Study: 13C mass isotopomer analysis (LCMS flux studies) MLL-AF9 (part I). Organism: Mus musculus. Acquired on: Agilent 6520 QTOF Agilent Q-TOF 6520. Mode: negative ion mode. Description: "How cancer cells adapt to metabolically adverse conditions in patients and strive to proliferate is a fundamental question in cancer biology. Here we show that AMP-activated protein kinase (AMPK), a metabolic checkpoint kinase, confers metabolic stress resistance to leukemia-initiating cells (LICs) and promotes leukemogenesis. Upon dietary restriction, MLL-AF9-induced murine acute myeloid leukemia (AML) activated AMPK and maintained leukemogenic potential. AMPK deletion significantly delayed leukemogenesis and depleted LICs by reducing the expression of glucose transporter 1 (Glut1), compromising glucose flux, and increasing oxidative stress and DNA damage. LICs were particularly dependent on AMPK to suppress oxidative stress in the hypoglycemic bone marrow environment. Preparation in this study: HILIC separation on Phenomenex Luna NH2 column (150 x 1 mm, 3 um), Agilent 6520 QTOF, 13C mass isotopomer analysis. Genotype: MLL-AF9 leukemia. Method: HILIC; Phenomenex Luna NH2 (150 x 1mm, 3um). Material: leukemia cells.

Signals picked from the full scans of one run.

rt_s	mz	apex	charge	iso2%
1760	1027.196	5.7e3	1	-
1760	866.574	5.7e3	1	-
1760	805.985	4.4e3	-	-
1761	1030.196	3.4e3	-	-
1761	660.527	2.5e3	-	-
1761	981.152	1.5e3	-	-
1761	656.559	1.3e3	-	-
1761	572.481	1.2e3	-	-
1762	982.278	1.4e3	-	-
1763	771.199	4.9e3	1	-
1763	681.520	1.7e3	-	-
1765	770.195	3.3e3	-	-
1765	852.516	1.3e3	-	-
1765	312.170	1.3e3	-	-
1766	580.079	2.7e3	-	-
1767	752.515	1.5e3	-	-
1767	654.547	1.2e3	-	-
1768	593.129	1.7e3	-	-
1769	359.112	1.7e3	-	-
1770	726.499	1.6e3	-	-
1770	306.073	1.5e3	-	-
1770	849.648	1.4e3	-	-
1772	680.558	2.0e3	-	-
1772	751.481	2.0e3	-	-
1772	518.270	1.4e3	-	-
1773	772.193	1.7e3	-	-
1773	681.539	1.7e3	-	-
1774	737.206	2.8e3	1	74
1774	656.563	1.6e3	-	-
1775	470.253	1.6e3	-	-
1775	654.555	1.3e3	-	-
1776	783.245	4.9e3	1	64
1776	791.558	1.4e3	-	-
1776	479.172	1.3e3	-	-
1776	632.494	1.3e3	-	-
1777	773.162	3.0e3	-	-
1777	577.497	2.4e3	-	-
1777	603.296	1.9e3	-	-
1777	248.041	1.6e3	-	-
1777	787.233	1.3e3	-	-
1778	846.644	2.9e3	-	-
1778	892.590	1.3e3	-	-
1779	59.014	4.1e3	-	-
1779	519.261	2.1e3	-	-
1779	751.459	2.0e3	-	-
1780	359.116	1.4e3	-	-
1781	565.226	2.1e3	-	-
1781	467.133	1.8e3	-	-
1781	849.632	1.6e3	-	-
1781	329.285	1.4e3	-	-
1782	773.153	2.9e3	-	-
1783	852.515	1.6e3	-	-
1783	653.484	1.4e3	-	-
1784	141.016	1.2e3	-	-
1785	261.055	2.3e3	-	-
1785	774.155	1.8e3	-	-
1785	331.106	1.5e3	-	-
1787	762.542	1.4e3	-	-
1788	306.069	1.3e3	-	-
1790	345.087	3.6e3	-	-
1790	660.530	2.2e3	-	-
1790	644.436	1.6e3	-	-
1791	658.577	2.0e3	-	-
1791	751.462	2.0e3	-	-
1791	329.092	1.6e3	-	-
1791	129.091	1.5e3	-	-
1791	893.251	1.4e3	1	-
1792	466.135	2.8e3	-	-
1792	423.092	1.8e3	-	-
1793	445.231	2.4e3	-	-
1795	678.501	1.3e3	-	-
1795	425.088	1.2e3	-	-
1796	681.500	1.6e3	-	-
1797	683.563	1.3e3	-	-
1797	392.289	1.3e3	-	-
1799	660.537	2.2e3	-	-
1800	466.125	2.7e3	-	-
1800	467.126	1.4e3	-	-
1801	850.613	1.4e3	-	-
1802	289.060	2.5e3	-	-
1804	643.433	3.1e3	-	-
1804	400.052	1.8e3	-	-
1804	1101.216	1.2e3	-	-
1805	326.032	2.7e3	-	-
1805	593.256	2.0e3	1	-
1805	330.972	1.4e3	-	-
1805	467.135	1.3e3	-	-
1807	445.230	2.4e3	1	-
1807	1102.333	2.0e3	-	-
1807	331.106	1.5e3	-	-
1807	1041.247	1.5e3	1	-
1808	595.254	1.4e3	-	-
1809	1103.336	2.3e3	1	-
1809	751.534	1.5e3	-	-
1809	751.456	1.5e3	-	-
1810	466.124	2.8e3	-	-
1810	639.205	1.5e3	-	-
1811	1043.248	1.7e3	-	-
1811	950.220	1.5e3	-	-
1811	854.507	1.4e3	-	-
1811	347.087	1.4e3	-	-
1813	1101.334	2.5e3	-	-
1813	852.513	1.6e3	-	-
1814	467.143	1.3e3	-	-
1815	951.217	1.5e3	-	-
1815	121.030	1.4e3	-	-
1816	677.519	1.9e3	-	-
1816	705.503	1.2e3	-	-
1817	850.599	2.4e3	-	-
1817	949.218	2.0e3	-	-
1817	599.438	1.4e3	-	-
1817	711.459	1.3e3	-	-
1818	326.034	3.5e3	-	-
1818	631.486	2.9e3	-	-
1818	573.436	1.5e3	-	-
1818	256.235	1.4e3	-	-
1820	441.257	4.2e3	-	-
1820	261.055	2.7e3	-	-
1820	257.922	1.7e3	-	-
1820	639.212	1.5e3	-	-
1820	778.556	1.3e3	-	-
1821	824.589	2.4e3	-	-
1822	289.058	2.5e3	-	-
1822	687.604	1.8e3	-	-
1823	466.126	2.5e3	-	-
1823	347.090	1.5e3	-	-
1824	288.067	1.2e3	-	-
1825	863.573	2.8e3	-	-
1825	171.137	2.1e3	-	-
1825	442.260	1.3e3	-	-
1825	907.290	1.2e3	-	-
1825	586.502	1.2e3	-	-
1826	849.602	4.2e3	-	-
1827	857.266	1.6e3	1	86
1828	466.139	2.4e3	-	-
1828	423.091	2.1e3	-	-
1828	293.175	2.0e3	-	-
1828	339.200	1.8e3	-	-
1829	824.596	2.2e3	-	-
1830	504.097	2.3e3	-	-
1831	444.241	2.1e3	-	-
1831	329.091	2.0e3	-	-
1831	479.177	1.3e3	-	-
1832	904.305	2.3e3	-	-
1832	271.154	1.7e3	-	-
1833	681.555	2.6e3	-	-
1833	850.606	2.2e3	-	-
1833	893.251	2.2e3	-	-
1834	330.922	2.1e3	-	-
1834	467.138	1.6e3	-	-
1834	646.451	1.3e3	-	-
1835	312.905	1.5e3	-	-
1835	679.515	1.4e3	-	-
1836	903.304	3.0e3	-	-
1836	905.303	2.5e3	1	-
1837	345.089	3.1e3	-	-
1837	997.016	2.1e3	-	-
1837	130.991	1.3e3	-	-
1837	655.542	1.3e3	-	-
1838	330.080	1.7e3	-	-
1839	345.087	3.9e3	-	-
1839	519.272	2.1e3	-	-
1839	249.973	1.5e3	-	-
1839	317.094	1.3e3	-	-
1839	563.315	1.3e3	-	-
1840	814.561	3.8e3	-	-
1840	328.033	1.6e3	-	-
1840	878.539	1.3e3	-	-
1840	764.564	1.2e3	-	-
1841	519.264	1.9e3	-	-
1841	600.232	1.6e3	1	-
1842	573.437	1.4e3	-	-
1843	248.043	1.5e3	-	-
1844	644.585	1.2e3	-	-
1845	849.616	2.9e3	-	-
1845	767.543	1.8e3	-	-
1845	774.155	1.4e3	-	-
1845	811.227	1.4e3	-	-
1846	389.121	1.7e3	-	-
1846	586.503	1.4e3	-	-
1847	444.238	1.8e3	-	-
1848	815.566	1.9e3	-	-
1848	359.116	1.4e3	-	-
1848	669.453	1.3e3	-	-
1848	804.565	1.3e3	-	-
1848	688.611	1.3e3	-	-
1848	1047.352	1.2e3	1	-
1849	561.319	2.6e3	-	-
1850	745.556	4.6e3	-	-
1850	878.541	1.3e3	-	-
1852	466.124	2.5e3	-	-
1853	877.587	1.4e3	-	-
1854	681.563	3.5e3	-	-
1854	751.538	2.2e3	-	-
1855	677.516	2.2e3	-	-
1855	639.209	1.8e3	-	-
1855	339.200	1.4e3	-	-
1856	519.264	1.9e3	-	-
1856	562.320	1.2e3	-	-
1857	329.091	1.9e3	-	-
1857	297.151	1.6e3	-	-
1857	563.319	1.2e3	-	-
1858	702.513	3.8e3	1	-
1858	1161.305	1.3e3	-	-
1859	271.154	1.7e3	-	-
1859	863.634	1.7e3	1	-
1860	439.281	2.3e3	-	-
1860	752.530	2.3e3	-	-
1860	312.908	1.8e3	-	-
1861	642.593	1.8e3	-	-
1861	444.230	1.4e3	-	-
1861	328.032	1.4e3	-	-
1862	707.516	1.4e3	-	-
1862	868.601	1.4e3	-	-
1864	849.637	2.6e3	-	-
1864	563.314	1.3e3	-	-
1866	328.037	1.3e3	-	-
1866	832.628	1.3e3	-	-
1867	687.594	2.3e3	-	-
1867	764.574	1.8e3	-	-
1867	542.468	1.3e3	1	-
1869	669.453	1.7e3	-	-
1870	679.518	1.7e3	-	-
1870	400.053	1.6e3	-	-
1870	332.914	1.3e3	-	-
1871	656.569	3.5e3	-	-
1871	749.528	2.2e3	-	-
1871	331.101	1.9e3	-	-
1871	467.132	1.3e3	-	-
1871	193.051	1.2e3	-	-
1872	443.237	3.7e3	-	-
1872	778.564	1.6e3	-	-
1873	539.321	1.6e3	-	-
1873	642.589	1.5e3	-	-
1873	1162.305	1.3e3	1	-
1874	441.273	3.0e3	-	-
1874	593.125	1.2e3	-	-
1875	803.566	1.4e3	-	-
1876	824.606	2.0e3	-	-
1876	248.041	1.4e3	-	-
1876	834.634	1.4e3	-	-
1878	643.436	2.7e3	-	-
1878	771.565	1.4e3	-	-
1878	251.032	1.3e3	-	-
1879	688.616	1.4e3	-	-
1880	600.448	1.9e3	-	-
1880	601.446	1.9e3	-	-
1880	423.092	1.6e3	-	-
1880	332.916	1.4e3	-	-
1880	679.529	1.4e3	-	-
1880	793.554	1.3e3	-	-
1881	870.614	1.2e3	-	-
1882	770.563	3.2e3	-	-
1882	439.282	2.8e3	-	-
1882	628.542	2.7e3	-	-
1882	306.072	1.2e3	-	-
1883	518.278	4.2e3	-	-
1883	274.053	2.2e3	-	-
1883	863.647	1.7e3	-	-
1883	572.479	1.4e3	-	-
1883	525.136	1.2e3	-	-
1884	519.272	2.5e3	1	-
1884	832.636	1.9e3	-	-
1884	729.532	1.3e3	-	-
1886	330.918	3.0e3	-	-
1887	630.539	1.5e3	-	-
1889	658.580	3.9e3	-	-
1889	359.115	1.5e3	-	-
1890	728.532	2.7e3	-	-
1890	600.236	1.4e3	-	-
1890	803.561	1.3e3	-	-
1891	330.080	1.8e3	-	-
1892	271.154	1.7e3	-	-
1892	751.535	1.5e3	-	-
1892	840.604	1.4e3	-	-
1893	599.443	3.9e3	-	-
1894	257.924	2.9e3	-	-
1894	329.092	2.4e3	-	-
1894	771.574	1.7e3	-	-
1894	679.528	1.5e3	-	-
1894	639.208	1.5e3	-	-
1895	802.562	2.4e3	-	-
1895	331.098	1.7e3	-	-
1896	345.091	3.2e3	-	-
1896	824.597	2.1e3	-	-
1896	325.186	1.3e3	-	-
1897	121.029	1.6e3	-	-
1897	444.244	1.4e3	-	-
1900	601.443	2.4e3	-	-
1900	208.933	2.1e3	-	-
1900	878.526	1.5e3	-	-
1900	655.537	1.3e3	-	-
1901	274.051	2.3e3	-	-
1901	678.533	1.4e3	-	-
1901	804.595	1.3e3	-	-
1901	265.146	1.3e3	-	-
1902	782.556	1.8e3	-	-
1902	423.093	1.5e3	-	-
1903	347.089	1.7e3	-	-
1904	1027.361	2.5e3	-	-
1904	880.524	1.2e3	-	-
1905	702.518	3.1e3	-	-
1905	775.552	1.6e3	-	-
1906	393.275	2.0e3	-	-
1907	1026.362	4.5e3	-	-
1909	261.055	2.2e3	-	-
1910	726.533	3.7e3	-	-
1910	393.280	1.9e3	-	-
1910	655.549	1.4e3	-	-
1910	803.571	1.3e3	-	-
1910	784.552	1.3e3	-	-
1910	705.516	1.2e3	-	-
1912	793.556	1.7e3	-	-
1913	465.142	4.9e3	-	-
1914	650.475	1.6e3	-	-
1914	400.054	1.3e3	-	-
1914	593.131	1.2e3	-	-
1915	619.436	1.2e3	-	-
1916	327.031	5.1e3	-	-
1918	687.588	2.3e3	-	-
1918	276.931	1.5e3	-	-
1918	752.546	1.4e3	-	-
1919	325.183	1.5e3	-	-
1921	465.145	5.1e3	-	-
1921	330.918	3.4e3	-	-
1921	737.532	1.9e3	-	-
1921	519.269	1.6e3	-	-
1922	466.139	2.3e3	-	-
1922	331.100	1.9e3	-	-
1923	727.534	1.7e3	-	-
1923	678.530	1.3e3	-	-
1924	260.918	1.7e3	-	-
1926	997.014	2.4e3	-	-
1926	643.591	1.4e3	-	-
1926	198.953	1.3e3	-	-
1927	251.029	1.3e3	-	-
1928	271.099	2.3e3	-	-
1928	249.974	1.7e3	-	-
1930	347.088	1.5e3	-	-
1930	655.542	1.3e3	-	-
1931	271.155	1.6e3	-	-
1931	256.235	1.2e3	-	-
1932	479.174	1.3e3	-	-
1933	808.588	1.3e3	1	-
1934	259.920	2.2e3	-	-
1934	332.915	1.6e3	-	-
1934	669.454	1.5e3	-	-
1934	793.560	1.5e3	-	-
1934	215.031	1.4e3	-	-
1934	678.538	1.3e3	-	-
1935	663.525	2.2e3	-	-
1936	802.559	1.4e3	-	-
1938	443.235	3.3e3	-	-
1939	736.530	2.7e3	-	-
1939	331.097	1.6e3	-	-
1939	707.522	1.3e3	-	-
1940	276.932	1.4e3	-	-
1941	667.596	1.5e3	-	-
1941	779.586	1.4e3	-	-
1942	629.537	1.5e3	-	-
1942	317.094	1.3e3	-	-
1944	331.101	2.1e3	-	-
1945	466.143	1.9e3	-	-
1945	251.032	1.4e3	-	-
1946	519.276	1.7e3	-	-
1946	703.512	1.5e3	-	-
1946	227.202	1.2e3	-	-
1946	306.076	1.2e3	-	-
1950	755.553	2.4e3	-	-
1950	688.615	1.7e3	-	-
1950	672.473	1.4e3	-	-
1951	261.057	2.0e3	-	-
1951	210.933	1.3e3	-	-
1953	788.562	1.4e3	-	-
1954	645.451	1.5e3	-	-
1954	669.454	1.3e3	-	-
1954	643.429	1.2e3	-	-
1955	259.921	1.8e3	-	-
1955	445.224	1.5e3	-	-
1955	251.028	1.4e3	-	-
1955	771.570	1.2e3	1	-
1956	778.582	2.3e3	-	-
1957	756.556	2.4e3	-	-
1957	261.055	2.0e3	-	-
1957	215.032	1.6e3	-	-
1957	248.043	1.5e3	-	-
1957	525.140	1.4e3	-	-
1957	331.921	1.2e3	-	-
1962	289.059	2.5e3	-	-
1963	400.052	1.3e3	-	-
1964	644.588	1.3e3	-	-
1968	314.905	1.4e3	-	-
1968	655.545	1.4e3	-	-
1968	130.992	1.2e3	-	-
1969	347.088	1.4e3	-	-
1971	271.154	1.5e3	-	-
1972	784.559	1.5e3	-	-
1973	466.148	1.8e3	-	-
1973	808.581	1.6e3	-	-
1973	672.584	1.3e3	-	-
